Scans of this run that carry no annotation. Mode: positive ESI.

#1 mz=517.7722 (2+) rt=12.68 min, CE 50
+++ (> 50 %)	228.4173
+ (≤ 15 %)	127.0870 129.1018 147.1127 255.6450 343.2953 469.1378 470.7680 511.7502 517.7692 593.7248 706.3583

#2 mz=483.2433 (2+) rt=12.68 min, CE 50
+++ (> 50 %)	228.4272
++ (15–50 %)	104.1761 127.0863 197.9604 200.9596 653.3402 724.3776
+ (≤ 15 %)	155.0814 223.8717 470.1638

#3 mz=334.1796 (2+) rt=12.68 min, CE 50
+++ (> 50 %)	127.0861
++ (15–50 %)	84.0805 86.0600 129.1021 135.7436 141.1019 155.0820 158.0925 171.0773 175.1185 228.4027 228.4337 513.2772 514.2773

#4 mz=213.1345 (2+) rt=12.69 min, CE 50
+++ (> 50 %)	110.0711
++ (15–50 %)	70.0650 83.0602 86.0963 175.1189
+ (≤ 15 %)	60.0555 93.0445 116.0704 156.1127 158.0920 228.4180 288.2027

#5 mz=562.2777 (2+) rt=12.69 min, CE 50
+++ (> 50 %)	127.0871 228.4093 754.3965 1072.1750
++ (15–50 %)	152.2495 155.0818 346.1313 404.0902 1035.1881

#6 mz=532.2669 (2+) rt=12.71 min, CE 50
+++ (> 50 %)	228.4095 554.3026
++ (15–50 %)	127.0869 143.0815 155.0835 169.0971 171.0773 228.4402 361.7009 382.6787 625.3506 722.3996 779.4221 892.4659

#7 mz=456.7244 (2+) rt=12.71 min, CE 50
+++ (> 50 %)	129.1026 187.1076 228.4109
++ (15–50 %)	110.0723 124.7020 127.0870 131.3780 171.4960 261.5964 431.7556

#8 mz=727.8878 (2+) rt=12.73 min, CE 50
+++ (> 50 %)	228.4176 727.8863
+ (≤ 15 %)	171.0767 175.8130 191.9148 663.8254 903.6811

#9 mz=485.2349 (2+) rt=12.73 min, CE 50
+++ (> 50 %)	129.1026 228.4227
++ (15–50 %)	110.7122 141.1032 228.5325 251.9735 329.2743 564.0099 726.3468

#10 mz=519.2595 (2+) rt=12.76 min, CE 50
+++ (> 50 %)	228.4230
++ (15–50 %)	497.2643
+ (≤ 15 %)	133.7616 187.1089 246.9130 655.5692 773.2994

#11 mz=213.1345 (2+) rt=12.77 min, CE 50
+++ (> 50 %)	110.0712
++ (15–50 %)	70.0650 83.0602 86.0963 175.1189
+ (≤ 15 %)	56.0494 60.0556 72.0808 93.0446 116.0704 156.1131 158.0923 228.4059 288.2028

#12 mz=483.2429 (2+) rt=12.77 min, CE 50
+++ (> 50 %)	228.4188 653.3329
++ (15–50 %)	120.4306 127.0869 127.2210 131.6404 141.1022 156.4625 189.0872 417.8410 596.3237 724.3806 766.7228

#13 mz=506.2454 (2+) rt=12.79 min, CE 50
+++ (> 50 %)	228.4179
++ (15–50 %)	134.0714
+ (≤ 15 %)	116.9131 149.7765 227.2589 244.1671

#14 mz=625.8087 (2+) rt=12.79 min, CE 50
+++ (> 50 %)	228.4062
++ (15–50 %)	155.0815 176.1834 196.2570 228.3458 228.4504 228.5054 373.2136 494.8235 738.3621

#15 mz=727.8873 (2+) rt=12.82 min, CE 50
+++ (> 50 %)	228.4112
++ (15–50 %)	727.8901
+ (≤ 15 %)	171.0762 218.0176 228.4429 425.2653 629.4763 634.3151 882.3113

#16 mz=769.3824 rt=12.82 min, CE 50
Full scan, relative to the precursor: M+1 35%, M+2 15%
+++ (> 50 %)	84.0804 127.0868 155.0813 244.1663 301.1881 769.3784
++ (15–50 %)	93.0558 129.1019 277.1632 469.2804 695.8251

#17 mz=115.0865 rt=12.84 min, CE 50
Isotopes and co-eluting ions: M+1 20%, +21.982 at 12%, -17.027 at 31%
+++ (> 50 %)	70.0650
+ (≤ 15 %)	115.0866

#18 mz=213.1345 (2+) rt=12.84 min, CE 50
+++ (> 50 %)	110.0712
++ (15–50 %)	70.0651 83.0604 86.0964 175.1192
+ (≤ 15 %)	60.0556 69.0697 93.0445 116.0708 130.0968 139.1233 158.0927 228.4171 288.2031

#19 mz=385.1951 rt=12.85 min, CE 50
+++ (> 50 %)	70.0651 228.4097
++ (15–50 %)	228.4401
+ (≤ 15 %)	53.5929 59.6743 84.0809 124.2573 132.5514 376.3362

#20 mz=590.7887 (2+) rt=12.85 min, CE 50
+++ (> 50 %)	127.0869 129.1022 228.4170
++ (15–50 %)	131.7296 251.8042 282.7500 616.6230

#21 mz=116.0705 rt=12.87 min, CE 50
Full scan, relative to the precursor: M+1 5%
+++ (> 50 %)	70.0650
++ (15–50 %)	116.0705

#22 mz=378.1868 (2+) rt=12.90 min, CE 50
+++ (> 50 %)	217.1179 228.4082
++ (15–50 %)	84.0809 343.2783 411.2118 564.2081
+ (≤ 15 %)	155.1026

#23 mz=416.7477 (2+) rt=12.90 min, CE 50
+++ (> 50 %)	228.4245
++ (15–50 %)	173.1288 241.1290
+ (≤ 15 %)	92.2742 106.3022 129.1022 130.0865 150.8603 228.3941 318.1676 392.8221 491.9421

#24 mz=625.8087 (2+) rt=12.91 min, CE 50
+++ (> 50 %)	197.0388 219.1622 228.4248 414.2313 1006.5681

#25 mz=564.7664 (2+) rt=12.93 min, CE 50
+++ (> 50 %)	228.4291
++ (15–50 %)	187.1076 228.3973
+ (≤ 15 %)	119.1330 127.0860 127.3205 157.1088 202.5524 218.4540 284.0235 291.5109 798.3960 1022.1490

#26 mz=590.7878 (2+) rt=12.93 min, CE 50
+++ (> 50 %)	228.4176
+ (≤ 15 %)	127.0871 129.1022 146.2748 246.6196

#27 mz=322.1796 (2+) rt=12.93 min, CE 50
+++ (> 50 %)	70.0652 128.0706 228.4280
++ (15–50 %)	70.1458 82.0649 84.0807 86.0968 92.8765 115.0870 120.0812 150.1035 186.8867 368.1663 453.2560

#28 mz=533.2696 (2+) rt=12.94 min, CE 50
+++ (> 50 %)	228.3991 228.4316
+ (≤ 15 %)	127.0867 129.1019 145.1216 160.2287 414.2459 612.3132

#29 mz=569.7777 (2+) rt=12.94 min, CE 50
+++ (> 50 %)	228.4084
++ (15–50 %)	127.0864 228.4395
+ (≤ 15 %)	143.0813 207.7321 221.0794 369.0016 373.2576 649.4321

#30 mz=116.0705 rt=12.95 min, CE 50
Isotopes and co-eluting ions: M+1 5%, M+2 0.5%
+++ (> 50 %)	70.0650
++ (15–50 %)	116.0704

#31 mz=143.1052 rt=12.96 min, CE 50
+++ (> 50 %)	55.0542 70.0652 112.0872
++ (15–50 %)	65.0605

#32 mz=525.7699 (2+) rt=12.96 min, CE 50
+++ (> 50 %)	228.3996 228.4322
+ (≤ 15 %)	125.0726 151.4472 223.5865 241.5183 767.7635

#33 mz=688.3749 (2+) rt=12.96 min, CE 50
+++ (> 50 %)	228.4102
++ (15–50 %)	171.0776 228.3534 228.4590 603.3234 751.3878 960.7759
+ (≤ 15 %)	564.0986 681.4737

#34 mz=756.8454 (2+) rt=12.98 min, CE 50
+++ (> 50 %)	228.4184
++ (15–50 %)	331.9077 651.7762
+ (≤ 15 %)	166.1252

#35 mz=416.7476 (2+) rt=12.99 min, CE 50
+++ (> 50 %)	228.4038
++ (15–50 %)	173.1298 183.7469 227.5363 414.0293 653.6088

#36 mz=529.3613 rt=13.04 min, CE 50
+++ (> 50 %)	70.0652 175.1186
++ (15–50 %)	76.9588 175.0127

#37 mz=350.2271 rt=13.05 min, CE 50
+++ (> 50 %)	70.0652 175.1198
++ (15–50 %)	51.9855 169.2193 176.1202

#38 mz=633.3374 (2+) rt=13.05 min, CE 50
+++ (> 50 %)	228.4238
++ (15–50 %)	273.9136 405.2228
+ (≤ 15 %)	195.7336 312.4409

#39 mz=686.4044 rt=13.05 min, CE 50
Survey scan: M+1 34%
+++ (> 50 %)	228.4173
++ (15–50 %)	338.1845
+ (≤ 15 %)	73.8093 77.3298 81.0294 121.3163 149.8294

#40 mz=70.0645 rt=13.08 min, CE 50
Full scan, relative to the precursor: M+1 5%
+++ (> 50 %)	70.0650
+ (≤ 15 %)	41.0384 43.0542 68.0495

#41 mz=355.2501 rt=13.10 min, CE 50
+++ (> 50 %)	228.4286
++ (15–50 %)	71.7803 92.1365 104.8197 128.6894 194.6603 228.3976

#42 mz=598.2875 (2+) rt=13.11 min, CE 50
+++ (> 50 %)	228.4075 228.4338 758.3419
++ (15–50 %)	127.0875 171.0763 395.8466 427.3336 428.2044

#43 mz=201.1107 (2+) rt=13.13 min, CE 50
+++ (> 50 %)	70.0650
++ (15–50 %)	228.4178
+ (≤ 15 %)	60.0557 68.9835 84.0444 116.0701 144.0700 145.2144 156.6935 175.1193 269.1312 304.1621 395.5345

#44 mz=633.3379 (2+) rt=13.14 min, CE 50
+++ (> 50 %)	228.4175
++ (15–50 %)	405.2252 633.3414
+ (≤ 15 %)	132.6976 517.1175 577.9099 1163.0145 1193.9436

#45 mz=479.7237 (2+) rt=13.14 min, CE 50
+++ (> 50 %)	228.4008 228.4324
++ (15–50 %)	106.0505 278.5143 361.8396 448.1013

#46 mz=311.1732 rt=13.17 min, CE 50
+++ (> 50 %)	84.0807
++ (15–50 %)	85.0839
+ (≤ 15 %)	56.0494 129.1021

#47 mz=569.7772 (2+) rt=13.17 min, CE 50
+++ (> 50 %)	228.4177
++ (15–50 %)	171.0759 628.2665
+ (≤ 15 %)	127.0869 129.4436 143.0816 155.0815 289.6999 359.7852 372.2246 895.3834 913.4379 974.7777

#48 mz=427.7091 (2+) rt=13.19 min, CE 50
+++ (> 50 %)	228.4178
+ (≤ 15 %)	98.7267 102.0555 107.8559 115.0860 127.0860 141.0658 159.0773 176.0291 228.3916 324.6445 358.7559

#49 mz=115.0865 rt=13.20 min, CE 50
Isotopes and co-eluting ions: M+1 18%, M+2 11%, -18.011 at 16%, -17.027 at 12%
+++ (> 50 %)	70.0650
+ (≤ 15 %)	115.0865

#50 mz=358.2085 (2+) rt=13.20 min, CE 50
+++ (> 50 %)	84.0807 228.4054 244.1644 358.2069
++ (15–50 %)	127.0868 129.1024 147.1133 226.1553 228.4360 301.1873
+ (≤ 15 %)	103.1485 130.0859 150.9181 351.0452

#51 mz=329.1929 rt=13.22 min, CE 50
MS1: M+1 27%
+++ (> 50 %)	70.0649 228.4294
++ (15–50 %)	228.3969 329.1926
+ (≤ 15 %)	72.2184 165.6954 320.4186

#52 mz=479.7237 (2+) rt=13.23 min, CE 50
+++ (> 50 %)	228.4171
++ (15–50 %)	142.7363 158.0543 207.2264 431.9705 670.5136 756.8560

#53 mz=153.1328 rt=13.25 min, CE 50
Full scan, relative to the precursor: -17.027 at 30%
+++ (> 50 %)	89.0974
+ (≤ 15 %)	136.1063

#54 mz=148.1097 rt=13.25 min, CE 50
+++ (> 50 %)	85.0839
++ (15–50 %)	84.0807 131.0898

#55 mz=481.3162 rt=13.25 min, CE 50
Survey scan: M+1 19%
+++ (> 50 %)	228.4291
++ (15–50 %)	58.0650 225.1275 228.3973
+ (≤ 15 %)	53.7829 81.4553 168.0690 374.5082

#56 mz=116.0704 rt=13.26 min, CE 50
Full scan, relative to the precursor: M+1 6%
+++ (> 50 %)	70.0650
++ (15–50 %)	116.0705

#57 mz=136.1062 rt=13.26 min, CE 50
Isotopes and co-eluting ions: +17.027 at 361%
+++ (> 50 %)	89.0974
++ (15–50 %)	136.1062

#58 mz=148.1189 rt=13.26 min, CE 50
+++ (> 50 %)	85.0839
++ (15–50 %)	84.0807 131.0898

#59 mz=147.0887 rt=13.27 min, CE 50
+++ (> 50 %)	84.0807
++ (15–50 %)	130.0862

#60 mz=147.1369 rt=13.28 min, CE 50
+++ (> 50 %)	84.0806
++ (15–50 %)	130.0862

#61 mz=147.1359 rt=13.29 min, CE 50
+++ (> 50 %)	84.0807
++ (15–50 %)	130.0862

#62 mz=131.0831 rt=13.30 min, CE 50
+++ (> 50 %)	85.0839
++ (15–50 %)	84.0806

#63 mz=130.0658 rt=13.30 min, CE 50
+++ (> 50 %)	84.0807

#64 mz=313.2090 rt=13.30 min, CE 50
+++ (> 50 %)	70.0652 195.1124 228.4178
++ (15–50 %)	60.8553 102.4573 154.1396

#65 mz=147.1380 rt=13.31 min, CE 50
+++ (> 50 %)	84.0807
++ (15–50 %)	130.0862

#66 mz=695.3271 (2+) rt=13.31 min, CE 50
+++ (> 50 %)	228.4282
++ (15–50 %)	228.3964 695.3300
+ (≤ 15 %)	278.2987 348.0825 362.8810 385.4695 436.5374 438.0589 451.2502 582.7997 783.0089 1001.9104 1138.8153

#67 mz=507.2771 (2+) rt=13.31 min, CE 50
+++ (> 50 %)	228.3999 228.4325
++ (15–50 %)	143.1179 507.2805
+ (≤ 15 %)	143.0808 160.4439 163.0170 217.2401 249.5656 708.9532 713.3677

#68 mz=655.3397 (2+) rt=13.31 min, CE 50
+++ (> 50 %)	228.4172 655.3412
++ (15–50 %)	228.3759 228.4702 511.2860
+ (≤ 15 %)	228.5171 241.9319 296.9390 353.9178

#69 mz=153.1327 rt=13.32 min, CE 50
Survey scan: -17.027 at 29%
+++ (> 50 %)	89.0974
++ (15–50 %)	136.1063

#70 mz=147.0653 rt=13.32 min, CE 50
+++ (> 50 %)	84.0806
++ (15–50 %)	130.0861

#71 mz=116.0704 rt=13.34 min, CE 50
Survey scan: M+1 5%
+++ (> 50 %)	70.0650
++ (15–50 %)	116.0705

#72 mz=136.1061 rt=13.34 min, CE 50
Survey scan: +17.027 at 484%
+++ (> 50 %)	89.0975
++ (15–50 %)	136.1063
+ (≤ 15 %)	59.0593

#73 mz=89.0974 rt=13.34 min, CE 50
+++ (> 50 %)	89.0975
++ (15–50 %)	59.0595
+ (≤ 15 %)	44.0494 61.0106

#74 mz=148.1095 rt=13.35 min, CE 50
+++ (> 50 %)	85.0839
++ (15–50 %)	84.0806 131.0896

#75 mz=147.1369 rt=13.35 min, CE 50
+++ (> 50 %)	84.0807
++ (15–50 %)	130.0861

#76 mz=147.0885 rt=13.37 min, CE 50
+++ (> 50 %)	84.0806
++ (15–50 %)	130.0861

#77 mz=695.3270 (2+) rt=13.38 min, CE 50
+++ (> 50 %)	228.4061 695.3293
++ (15–50 %)	171.0763 228.4368 582.2965 758.4568 950.4701
+ (≤ 15 %)	150.9822 276.9602 361.1687 683.3499

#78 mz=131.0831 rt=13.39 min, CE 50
+++ (> 50 %)	85.0839
++ (15–50 %)	84.0807

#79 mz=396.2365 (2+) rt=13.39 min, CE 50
+++ (> 50 %)	84.0807 110.0712 156.0771 228.4314
++ (15–50 %)	129.1023 228.3988
+ (≤ 15 %)	93.8063 124.3017 174.8374 176.0723 320.6153

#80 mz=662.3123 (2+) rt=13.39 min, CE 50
+++ (> 50 %)	228.4005 228.4325
++ (15–50 %)	187.1075
+ (≤ 15 %)	505.2505 1314.7545

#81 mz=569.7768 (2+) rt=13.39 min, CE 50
+++ (> 50 %)	228.4175
+ (≤ 15 %)	127.0868 127.3636 171.0762 190.4514 242.1142

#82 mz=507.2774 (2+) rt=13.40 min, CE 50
+++ (> 50 %)	143.1176 228.4181 413.7105 507.2792 826.4197
++ (15–50 %)	112.0869 115.0861 143.0815 171.0767 422.2260 843.4390
+ (≤ 15 %)	197.1033 713.3657 801.4343

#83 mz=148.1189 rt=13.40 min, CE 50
+++ (> 50 %)	85.0839
++ (15–50 %)	84.0806 131.0897

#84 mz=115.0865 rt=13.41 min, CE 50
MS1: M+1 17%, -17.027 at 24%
+++ (> 50 %)	70.0650
+ (≤ 15 %)	92.8961 97.0761 115.0869

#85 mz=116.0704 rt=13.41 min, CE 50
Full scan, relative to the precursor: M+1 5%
+++ (> 50 %)	70.0650
++ (15–50 %)	116.0705

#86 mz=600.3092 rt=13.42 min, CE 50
+++ (> 50 %)	70.0652 84.0809 129.1024
++ (15–50 %)	162.1900 558.5214 600.3096

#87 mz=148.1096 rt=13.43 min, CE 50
+++ (> 50 %)	85.0839
++ (15–50 %)	84.0806 131.0897

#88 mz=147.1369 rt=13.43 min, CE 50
+++ (> 50 %)	84.0807
++ (15–50 %)	130.0861

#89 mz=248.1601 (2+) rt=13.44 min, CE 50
+++ (> 50 %)	70.0650 84.0806
++ (15–50 %)	74.0599 110.0709 129.1026 130.0862 147.1130 156.0769 228.4202
+ (≤ 15 %)	104.3416 145.9713 161.4118 224.2862 418.0269

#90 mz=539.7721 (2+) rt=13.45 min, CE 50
+++ (> 50 %)	228.4177
++ (15–50 %)	187.1089 464.2405 539.7708 653.3589 768.2827 816.5793
+ (≤ 15 %)	130.0634 135.9342 281.7078 421.9588

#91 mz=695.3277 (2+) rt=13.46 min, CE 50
+++ (> 50 %)	695.3284
++ (15–50 %)	171.0764 228.4222 582.2955 582.7977
+ (≤ 15 %)	175.1195 300.3290 301.3916 315.6673 451.5385 986.8831 1141.3690

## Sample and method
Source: Escherichia coli
Acquired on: Thermo Orbitrap Exploris 240
Sample: dose: 4x MIC; material: culture supernatant; time: 2 h; strain: clinical isolate
Title: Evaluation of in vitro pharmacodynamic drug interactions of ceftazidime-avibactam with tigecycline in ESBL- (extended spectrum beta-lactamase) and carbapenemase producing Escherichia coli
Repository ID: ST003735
